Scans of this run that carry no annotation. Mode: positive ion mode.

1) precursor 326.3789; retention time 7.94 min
186.2217  20, 326.3792  100

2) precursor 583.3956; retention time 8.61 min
117.0906  6, 504.3486  9,
583.3947  100

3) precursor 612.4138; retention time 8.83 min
175.1370  5, 612.4166  100

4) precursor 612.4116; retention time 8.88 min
612.4116  100

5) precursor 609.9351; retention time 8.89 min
478.3402  100

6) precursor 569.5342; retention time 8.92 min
117.0744  6, 313.2927  6,
317.2533  8, 331.2975  3,
569.5327  100

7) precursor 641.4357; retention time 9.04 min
171.0141  8, 391.3087  8,
641.4362  100

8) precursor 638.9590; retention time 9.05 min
175.1266  68, 313.1998  68,
391.3120  69, 637.3906  100

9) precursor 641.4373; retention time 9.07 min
137.0097  3, 153.0051  3,
171.0170  8, 391.3082  6,
641.4363  100

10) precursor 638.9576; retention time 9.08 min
171.0147  89, 175.1318  100

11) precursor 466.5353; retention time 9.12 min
242.2832  4, 466.5368  100

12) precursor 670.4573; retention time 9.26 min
117.0910  4, 155.0131  3,
389.2538  4, 575.5045  6,
622.0331  9, 670.4594  100

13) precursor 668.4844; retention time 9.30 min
171.0132  18, 391.3096  27,
392.3076  18, 563.3802  17,
622.0352  100, 623.0274  20,
643.5823  18

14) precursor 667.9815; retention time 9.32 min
171.0122  33, 391.3086  57,
622.0288  100, 623.0337  29

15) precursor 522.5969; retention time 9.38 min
381.3363  5, 520.5753  7,
522.5981  100

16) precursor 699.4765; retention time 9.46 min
175.1324  4, 184.0790  6,
389.2487  3, 563.3786  3,
599.5150  5, 601.5217  8,
602.5306  4, 603.5443  7,
697.4749  4, 699.4751  100

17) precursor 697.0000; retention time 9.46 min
117.0938  30, 186.1256  21,
255.1541  20, 300.2918  34,
599.5088  20, 601.5196  33,
602.5179  23, 603.5408  24,
694.6716  100

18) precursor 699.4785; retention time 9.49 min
117.0891  4, 184.0749  5,
447.2877  4, 599.4948  3,
601.5205  7, 603.5324  6,
699.4763  100

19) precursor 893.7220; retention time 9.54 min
195.0857  2, 319.2245  6,
320.2274  2, 337.2768  1,
504.3464  1, 575.5079  2,
576.5074  1, 597.4803  2,
598.4952  3, 599.5053  3,
603.5391  2, 613.4868  4,
615.5057  2, 617.5132  2,
637.4851  6, 638.4873  2,
889.7442  2, 890.7387  2,
891.7106  6, 893.7244  100

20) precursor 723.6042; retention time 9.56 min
184.0733  56, 185.0763  4,
504.3460  2, 579.5364  1,
623.4976  1, 720.5601  3,
721.5624  2, 723.6027  100

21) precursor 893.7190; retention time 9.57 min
265.2599  4, 301.2118  3,
319.2241  9, 504.3398  4,
575.5084  7, 576.5123  3,
597.4991  4, 599.5020  7,
603.5432  4, 613.4872  7,
615.4920  7, 617.5029  6,
637.4929  5, 723.5964  4,
724.6209  6, 809.5914  4,
890.7198  8, 891.7172  11,
893.7225  100

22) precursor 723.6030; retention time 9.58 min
184.0737  7, 723.6030  100

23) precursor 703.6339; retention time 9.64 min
99.0834  1, 131.0837  1,
175.1354  1, 184.0762  5,
339.2843  1, 355.2998  2,
356.3011  1, 367.3021  1,
384.3300  17, 385.3323  4,
386.3375  1, 401.3525  8,
402.3557  3, 603.5358  2,
665.5978  4, 666.6022  2,
667.6063  1, 700.5247  1,
701.5755  2, 703.6345  100

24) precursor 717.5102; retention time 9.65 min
117.0921  5, 175.1360  5,
184.0748  100, 185.0783  4,
282.2822  5, 308.2953  7,
337.2794  3, 384.3298  5,
389.2556  4, 505.3450  4,
575.5063  23, 576.5114  5,
577.5201  25, 578.5185  9,
681.5944  4, 682.6125  4

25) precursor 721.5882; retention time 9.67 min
117.0903  1, 125.0032  1,
175.1335  1, 184.0742  73,
185.0776  3, 308.2975  3,
447.2895  1, 505.3383  1,
563.3737  2, 577.5264  9,
578.5226  5, 579.5305  1,
721.5865  100

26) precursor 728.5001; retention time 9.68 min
117.0907  4, 124.9990  2,
184.0742  68, 185.0756  3,
186.1208  2, 381.3862  2,
389.2506  4, 505.3400  3,
591.5272  2, 645.6191  2,
724.5966  2, 725.6041  5,
726.6132  2, 728.4985  100

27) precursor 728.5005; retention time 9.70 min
124.9980  2, 184.0731  98,
185.0801  4, 505.3318  2,
621.4067  2, 645.6326  3,
724.6017  3, 725.5994  5,
728.4975  100

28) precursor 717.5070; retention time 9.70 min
86.0975  3, 117.0927  10,
125.0003  4, 157.1006  3,
175.1367  7, 184.0738  100,
185.0776  4, 186.1236  4,
282.2792  9, 308.2955  4,
313.2048  4, 389.2501  5,
447.2954  7, 505.3295  5,
563.3772  8, 575.5020  21,
576.5068  8, 577.5175  19,
578.5246  9, 621.4173  3,
679.4684  4

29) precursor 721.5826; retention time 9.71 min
117.0927  2, 157.1038  2,
184.0738  100, 185.0746  6,
265.2499  2, 308.2890  2,
389.2472  2, 447.2919  3,
563.3738  2, 577.5195  12,
578.5210  9, 621.4345  2,
721.5859  11

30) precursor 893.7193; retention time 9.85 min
147.1171  2, 319.2241  2,
337.2700  2, 339.2913  2,
575.5081  3, 576.4984  2,
591.4941  3, 592.4974  3,
597.4919  3, 598.5040  4,
599.4946  4, 603.5309  6,
604.5444  2, 613.4852  6,
614.4717  3, 615.4967  3,
617.5129  3, 637.4861  6,
753.5925  2, 890.7292  5,
891.7208  5, 893.7242  100

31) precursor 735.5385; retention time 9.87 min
108.0850  5, 115.0745  3,
117.0905  5, 157.1228  6,
166.1299  2, 175.1293  6,
184.0735  100, 185.0775  11,
186.0772  5, 233.1726  2,
575.5014  3, 591.5369  13,
592.5380  4, 732.6080  2

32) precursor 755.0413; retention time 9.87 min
117.0904  2, 124.9993  2,
184.0739  100, 185.0773  1,
233.1727  1, 389.2577  1,
447.2939  1, 563.3740  1,
679.4676  1

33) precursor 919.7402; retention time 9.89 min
261.2213  3, 319.2287  7,
339.2884  2, 597.4851  3,
598.4922  3, 599.5100  4,
600.5024  3, 601.5182  6,
602.5173  4, 603.5351  3,
617.5094  5, 618.5211  3,
619.5332  5, 620.5286  2,
623.4922  3, 637.4764  4,
639.5013  5, 782.5741  4,
879.7467  4, 880.7432  4,
917.7232  9, 919.7372  100

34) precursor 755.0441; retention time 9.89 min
117.0906  1, 124.9998  1,
184.0737  100, 447.2929  1,
603.5341  1

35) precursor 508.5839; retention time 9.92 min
381.3349  3, 506.5645  6,
508.5832  100

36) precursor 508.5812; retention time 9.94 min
506.3515  2, 506.5742  4,
508.5837  100

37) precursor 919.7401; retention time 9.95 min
184.0765  1, 261.2224  3,
262.2247  2, 263.2379  2,
319.2282  5, 597.4886  4,
598.4925  2, 599.4980  3,
600.5104  2, 601.5184  4,
602.5247  4, 617.5196  4,
619.5211  4, 623.4922  2,
637.4730  3, 638.4913  2,
639.4974  3, 640.5024  3,
879.7405  2, 880.7574  2,
917.7292  9, 919.7382  100

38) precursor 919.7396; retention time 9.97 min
149.1360  2, 261.2213  2,
263.2356  2, 319.2249  4,
320.2246  2, 337.2695  2,
339.2889  2, 597.4871  3,
598.4859  3, 599.5070  2,
601.5164  5, 602.5163  4,
617.5190  4, 618.5222  2,
619.5278  6, 620.5341  2,
637.4758  4, 639.4988  5,
879.7466  4, 880.7573  3,
917.7219  9, 919.7390  100

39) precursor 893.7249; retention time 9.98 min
163.1488  3, 265.2484  3,
313.2679  3, 319.2281  8,
575.5016  4, 576.5078  4,
591.5016  5, 597.4874  9,
598.4940  3, 601.5205  4,
603.5276  4, 604.5300  3,
613.4810  6, 615.5021  5,
616.4976  3, 617.5192  3,
637.4838  6, 638.4832  4,
853.7372  3, 890.7203  5,
891.7094  8, 893.7226  100

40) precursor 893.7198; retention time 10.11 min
261.2218  3, 319.2274  4,
339.2923  2, 573.4922  2,
575.4955  3, 576.5139  3,
591.5068  4, 597.4873  4,
598.4854  2, 599.5090  3,
601.5162  3, 603.5445  4,
613.4811  7, 615.5071  4,
616.4981  2, 637.4880  2,
638.4933  2, 853.7340  3,
854.7327  3, 890.7220  5,
891.7102  6, 893.7228  100

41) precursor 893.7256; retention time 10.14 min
279.2308  3, 319.2271  4,
320.2245  2, 575.5035  5,
576.5190  5, 591.4935  2,
592.5065  2, 597.4881  6,
598.4929  3, 599.5141  2,
603.5352  3, 604.5429  2,
613.4919  4, 614.4813  3,
615.4991  4, 637.4861  5,
638.4785  3, 853.7274  3,
854.7262  2, 890.7128  5,
891.7151  7, 893.7231  100

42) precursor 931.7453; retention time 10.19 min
184.0739  6, 293.1949  7,
295.2111  6, 311.2061  18,
313.2206  100, 314.2248  20,
315.2195  7, 331.2319  12,
337.2738  6, 387.2574  10,
601.5217  26, 602.5248  8,
647.4749  7, 649.4880  21,
650.4915  7, 651.5060  14,
652.5031  6, 667.5021  9,
927.7139  13, 928.7145  19,
929.7195  10, 931.7482  15

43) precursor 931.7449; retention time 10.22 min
184.0715  6, 293.1935  6,
295.2088  6, 311.2048  16,
312.2093  5, 313.2209  100,
314.2242  22, 331.2325  11,
339.2896  6, 387.2552  12,
601.5185  23, 602.5277  12,
647.4745  6, 649.4865  15,
650.4897  7, 651.5020  19,
652.5004  9, 667.4979  6,
927.7161  8, 928.7185  13,
929.7197  10, 931.7416  17

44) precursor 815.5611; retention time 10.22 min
117.0915  4, 147.9799  2,
175.1367  2, 184.0734  94,
185.0754  8, 186.1289  2,
204.1388  5, 291.2123  2,
313.1966  3, 447.2954  3,
505.3363  2, 531.3989  3,
533.4281  4, 540.4161  3,
558.4138  4, 563.3655  3,
605.5498  2, 621.4181  3,
679.4581  3, 812.6319  10,
813.6185  5, 815.5600  100

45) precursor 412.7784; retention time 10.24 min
86.0974  14, 124.9991  10,
163.0158  27, 180.9570  4,
181.0261  4, 184.0722  8,
216.9800  4, 319.1957  23,
320.2011  11, 321.2076  6,
337.1506  5, 337.2060  100,
338.2070  27, 339.2212  48,
340.2241  13, 341.1950  4,
341.2395  8, 355.2158  19,
356.2278  5, 357.2324  18,
358.2350  9, 359.2485  13

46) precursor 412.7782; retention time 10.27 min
86.0965  5, 124.9986  10,
163.0149  19, 180.9593  3,
181.0264  5, 184.0745  10,
198.9696  4, 216.9800  4,
319.1961  22, 320.1996  5,
321.2096  7, 337.2059  100,
338.2089  17, 339.2195  37,
340.2208  6, 341.2363  12,
342.2395  3, 355.2152  12,
356.2222  5, 357.2299  17,
358.2336  4, 359.2482  10

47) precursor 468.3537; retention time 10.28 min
95.0872  9, 135.1209  8,
317.1777  7, 319.1931  12,
321.2098  13, 331.2169  6,
332.1524  6, 333.1542  10,
334.1699  7, 335.1873  29,
336.1699  6, 336.1938  8,
337.2064  44, 338.2091  14,
339.2238  41, 340.2280  11,
351.1617  9, 353.1968  28,
354.2063  6, 355.2018  16,
357.2327  21, 466.5349  100

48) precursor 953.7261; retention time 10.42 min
184.0735  19, 305.9751  2,
313.2202  9, 351.1919  2,
353.2152  9, 575.5068  2,
601.5200  4, 624.5001  3,
671.4718  3, 673.4888  3,
782.5736  2, 786.6023  6,
893.7227  3, 903.7389  24,
904.7498  17, 905.7465  8,
908.5126  3, 951.6078  4,
951.7092  36, 953.7234  100

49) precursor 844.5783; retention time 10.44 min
99.0828  2, 117.0903  4,
157.1244  2, 175.1329  3,
184.0751  2, 186.1226  3,
331.2144  2, 447.2967  3,
448.3064  2, 505.3397  2,
563.3748  4, 575.5097  2,
621.4208  3, 622.4351  2,
675.5405  2, 679.4777  2,
737.4973  2, 842.6208  2,
844.5820  100

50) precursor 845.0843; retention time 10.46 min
117.0893  3, 157.1064  1,
175.1348  3, 184.0766  1,
186.1276  2, 215.1443  2,
233.1758  1, 331.2078  2,
389.2519  3, 447.2966  3,
505.3335  4, 563.3654  2,
564.3772  2, 621.4197  3,
622.4248  2, 679.4583  4,
737.5121  2, 738.5161  1,
795.5405  2, 843.4875  2,
843.5729  11, 845.0842  100

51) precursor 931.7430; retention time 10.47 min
295.2127  6, 311.2036  10,
313.2202  100, 314.2214  17,
315.2217  5, 331.2300  12,
337.2740  6, 339.2885  5,
387.2560  12, 601.5205  20,
602.5230  9, 603.5311  3,
647.4663  3, 649.4914  17,
650.4897  7, 651.5007  12,
652.5051  7, 667.4955  6,
669.5116  5, 928.7106  5,
929.7144  4, 931.7386  12

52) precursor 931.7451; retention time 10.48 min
293.1966  4, 295.2104  7,
311.2063  7, 313.2205  100,
314.2239  19, 315.2180  5,
331.2304  11, 337.2737  6,
339.2911  4, 387.2568  13,
601.5213  19, 602.5258  7,
649.4869  15, 650.4909  7,
651.5020  15, 652.5098  7,
667.4952  4, 669.5106  5,
844.5832  3, 928.7122  4,
929.7234  4, 931.7505  11

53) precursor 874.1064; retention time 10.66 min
99.0794  3, 117.0911  5,
175.1349  3, 184.0762  2,
186.1224  3, 195.0931  2,
233.1753  2, 244.1653  2,
389.2528  3, 390.2700  2,
447.2943  4, 505.3444  4,
523.4470  3, 563.3738  2,
597.4911  8, 615.4974  2,
621.4207  4, 679.4637  5,
737.5008  3, 795.5475  2,
872.5902  11, 874.1060  100

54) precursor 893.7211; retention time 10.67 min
261.2189  3, 301.2190  2,
319.2292  5, 574.4904  3,
575.5005  4, 576.5051  4,
597.4829  4, 598.4905  3,
599.4923  3, 601.5160  3,
603.5374  3, 613.4849  5,
614.4800  2, 615.5009  2,
616.5034  2, 637.4857  5,
728.6401  2, 853.7411  3,
890.7034  2, 891.6082  3,
891.7097  15, 893.7242  100

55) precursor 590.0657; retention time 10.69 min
232.1160  5, 377.2362  6,
389.2560  8, 409.2595  5,
447.2882  6, 563.3765  7,
587.7296  5, 588.0624  49,
588.3940  47, 590.0634  100

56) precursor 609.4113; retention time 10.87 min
175.1318  4, 282.2767  3,
299.2984  3, 308.2948  4,
331.2103  4, 389.2571  4,
438.7865  4, 447.3038  4,
563.3831  7, 563.5430  4,
607.4034  12, 607.7456  5,
609.4109  100

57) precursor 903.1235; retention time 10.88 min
175.1344  4, 313.2202  45,
314.2216  10, 331.2289  9,
337.2739  3, 387.2573  9,
389.2488  3, 405.2693  5,
563.3749  3, 575.5037  13,
576.5095  5, 621.4172  4,
625.4902  8, 626.4860  4,
643.4954  6, 649.4856  10,
650.4910  4, 667.4945  3,
679.4621  3, 737.5084  3,
901.6158  6, 903.1248  100

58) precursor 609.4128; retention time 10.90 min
175.1310  3, 310.3177  3,
447.2988  3, 505.3319  4,
563.3752  3, 607.4050  6,
607.7429  5, 609.4106  100

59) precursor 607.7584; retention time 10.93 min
280.2656  100, 409.2708  88,
447.2928  86, 605.4167  71,
605.4845  75

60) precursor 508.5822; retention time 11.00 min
335.1806  3, 505.3340  3,
506.5274  4, 508.5829  100

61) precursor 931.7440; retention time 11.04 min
313.2211  100, 314.2245  18,
315.2228  6, 331.2324  19,
337.2736  6, 353.2116  5,
387.2612  15, 405.2656  7,
601.5214  31, 602.5243  9,
603.5281  4, 649.4871  15,
650.4940  7, 651.4963  22,
652.5104  8, 667.4936  5,
669.5107  10, 670.5172  4,
927.7112  18, 928.7144  26,
929.7117  15, 931.7495  15

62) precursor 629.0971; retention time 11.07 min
438.2942  4, 447.2914  4,
467.3082  3, 468.3175  2,
505.3331  3, 621.4234  4,
627.4264  2, 629.0944  100

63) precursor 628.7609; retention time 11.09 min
371.2360  2, 389.2487  2,
409.2689  3, 438.2868  2,
447.2882  3, 467.3116  3,
505.3339  3, 513.2592  3,
621.4230  3, 626.7582  2,
628.7606  100

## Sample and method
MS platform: maXis
Method: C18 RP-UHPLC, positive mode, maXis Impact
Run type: blank
Project: GFOP - Food - Plate8 normalLQ
Tags: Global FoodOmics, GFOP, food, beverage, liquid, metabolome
